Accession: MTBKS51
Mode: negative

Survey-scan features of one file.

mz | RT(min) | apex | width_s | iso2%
176.937 | 0.90 | 4.5e1 | 5 | -
428.851 | 0.90 | 1.8e1 | 3 | -
738.928 | 0.90 | 6.3e1 | 5 | -
135.030 | 0.90 | 5.2e1 | 5 | -
261.073 | 0.91 | 6.4e1 | 4 | -
126.904 | 0.92 | 5.5e1 | 6 | -
234.882 | 0.93 | 4.5e1 | 3 | -
537.048 | 0.94 | 4.8e1 | 3 | -
135.920 | 0.94 | 2.7e1 | 6 | -
657.071 | 0.95 | 6.1e1 | 3 | -
1280.127 | 0.95 | 3.2e1 | 3 | -
885.025 | 0.96 | 6.4e1 | 3 | -
760.075 | 0.96 | 6.1e1 | 4 | -
643.172 | 0.96 | 5.5e1 | 5 | -
290.980 | 0.96 | 4.6e1 | 2 | -
893.022 | 0.96 | 3.1e1 | 3 | -
638.020 | 0.96 | 3.6e1 | 4 | -
346.826 | 0.96 | 3.4e1 | 11 | -
776.069 | 0.96 | 2.1e1 | 4 | -
649.886 | 0.98 | 6.2e1 | 7 | -
693.879 | 0.98 | 5.3e1 | 6 | -
685.833 | 0.99 | 3.3e1 | 7 | -
195.903 | 0.99 | 1.7e1 | 3 | -
368.810 | 1.00 | 3.6e1 | 6 | -
579.002 | 1.00 | 1.5e1 | 3 | -
519.707 | 1.01 | 2.2e1 | 2 | -
763.815 | 1.01 | 2.1e1 | 4 | -
383.769 | 1.01 | 3.4e1 | 7 | -
520.706 | 1.01 | 2.5e1 | 4 | -
648.883 | 1.01 | 2.5e1 | 5 | -
345.824 | 1.01 | 2.2e1 | 4 | -
669.863 | 1.01 | 1.3e1 | 4 | -
358.032 | 1.02 | 2.8e1 | 4 | -
535.036 | 1.03 | 3.8e1 | 5 | -
526.917 | 1.03 | 2.8e1 | 7 | -
247.844 | 1.05 | 5.9e1 | 9 | -
491.992 | 1.05 | 3.6e1 | 5 | -
137.005 | 1.05 | 3.2e1 | 5 | -
492.995 | 1.05 | 2.7e1 | 4 | -
142.998 | 1.05 | 1.9e1 | 9 | -
